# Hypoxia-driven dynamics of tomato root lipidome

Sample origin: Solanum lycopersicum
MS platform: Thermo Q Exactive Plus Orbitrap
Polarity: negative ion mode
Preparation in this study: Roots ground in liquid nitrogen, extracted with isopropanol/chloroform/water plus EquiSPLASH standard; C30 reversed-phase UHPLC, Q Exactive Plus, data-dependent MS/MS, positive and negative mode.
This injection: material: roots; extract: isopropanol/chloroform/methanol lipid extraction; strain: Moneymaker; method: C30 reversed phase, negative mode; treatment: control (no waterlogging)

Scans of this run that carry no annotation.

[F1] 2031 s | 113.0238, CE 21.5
59.0487:21 68.9943:999

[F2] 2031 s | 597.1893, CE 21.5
91.0208:57 92.0446:35 100.9321:198 112.9841:163 115.9193:408 133.0681:72 158.9745:999 161.8037:34 170.8807:39 380.1177:38 506.9473:40 533.8027:35 578.1255:40

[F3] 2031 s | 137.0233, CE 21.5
93.0332:999 93.0445:210 108.0202:138 137.0235:927

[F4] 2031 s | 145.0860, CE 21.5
68.9143:157 68.9185:680 83.0488:232 99.0802:159 99.9243:69 100.9322:413 101.0594:283 101.9320:55 115.9194:999 116.9195:81 116.9270:46 142.1046:31 145.0859:219

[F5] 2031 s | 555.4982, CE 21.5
53.9545:14 71.0644:46 71.0692:40 71.0724:30 91.0210:28 112.9837:16 133.0676:19 330.9872:18 463.4504:34 482.0357:17 498.5599:16 555.4978:999

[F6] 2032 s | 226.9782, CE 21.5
68.9942:82 112.9843:999

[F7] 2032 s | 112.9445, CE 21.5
68.9943:999

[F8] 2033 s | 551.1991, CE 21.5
68.9943:105 112.9843:999

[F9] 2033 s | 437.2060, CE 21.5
68.9942:80 112.9843:999

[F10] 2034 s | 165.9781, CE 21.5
91.9443:14 122.0593:14 165.9781:999

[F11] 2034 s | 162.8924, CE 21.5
91.0208:20 118.9913:55 119.0121:11 119.0486:38 128.0278:12 135.0078:11 162.8926:999

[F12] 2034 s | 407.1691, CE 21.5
68.9941:82 70.0831:247 112.9842:999

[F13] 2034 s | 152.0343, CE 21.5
71.0632:43 71.0684:79 71.0717:54 108.0445:31 120.8953:25 152.0342:999

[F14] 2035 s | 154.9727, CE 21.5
58.9900:119 60.9856:278 68.9943:183 112.9843:999 154.9729:27

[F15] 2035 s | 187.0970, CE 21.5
55.0438:20 59.0122:20 74.0608:16 99.9243:59 100.9315:23 112.9844:25 115.9193:50 116.9271:26 125.0959:414 126.0998:31 142.8972:179 143.8977:229 157.9295:26 158.8921:265 159.8930:310 169.0867:26 175.9414:17 187.0969:999

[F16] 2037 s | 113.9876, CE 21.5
57.0330:36 59.0487:53 68.9943:999 69.9976:902 70.0715:29 70.0757:64 113.9878:166

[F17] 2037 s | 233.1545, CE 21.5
83.0490:13 100.9244:22 107.1039:12 111.9413:12 112.0358:15 112.9842:122 137.0028:27 138.9989:335 144.9512:17 157.8843:92 158.8831:31 158.8930:42 159.8925:94 176.9412:19 188.9419:99 200.8656:64 200.9395:280 201.8641:45 201.9405:255 215.1560:17 233.1521:999

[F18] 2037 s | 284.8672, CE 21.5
112.9844:122 158.8886:115 252.8770:999 284.8686:47

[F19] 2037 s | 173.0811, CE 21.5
59.0123:78 72.9916:32 76.9574:71 78.9532:67 101.8614:32 111.0432:35 111.0802:589 112.9842:219 127.1112:42 129.0542:87 129.0907:47 155.8862:69 156.8937:99 168.0586:31 173.0811:999

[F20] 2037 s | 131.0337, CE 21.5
85.0643:273 87.0438:999 99.9241:164 106.9246:112 113.9248:344 131.0338:343

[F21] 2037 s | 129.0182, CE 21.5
60.0486:203 85.0279:999 101.0233:445 129.0182:526

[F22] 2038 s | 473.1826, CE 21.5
68.9943:67 112.9843:999 176.1604:30 196.9160:32

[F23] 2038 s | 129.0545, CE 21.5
61.9869:362 71.0606:224 71.0666:716 71.0704:445 85.0280:999 101.0230:377 129.0543:296

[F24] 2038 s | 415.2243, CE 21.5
112.9845:513 212.9105:999 213.9122:574 298.0246:322 356.8235:342

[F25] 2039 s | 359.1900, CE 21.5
112.9841:507 233.1655:999 288.7564:213 295.1839:369

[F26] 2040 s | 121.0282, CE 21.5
61.9869:22 94.0282:35 121.0283:999

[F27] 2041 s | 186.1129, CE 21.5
59.0123:32 99.9244:35 112.9839:41 121.1541:21 125.0960:553 142.8970:161 158.8920:226 186.1127:999

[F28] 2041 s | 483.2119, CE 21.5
70.9588:999 90.9690:168 91.0208:169 100.9321:195 112.9841:735 115.9196:476 158.9747:855 200.8487:229 212.9105:201 225.0619:177 230.9585:174 373.9664:168 467.3950:183

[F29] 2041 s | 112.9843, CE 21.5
59.0488:22 68.9943:999 112.9843:96

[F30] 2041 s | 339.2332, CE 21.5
163.1116:35 339.2331:999
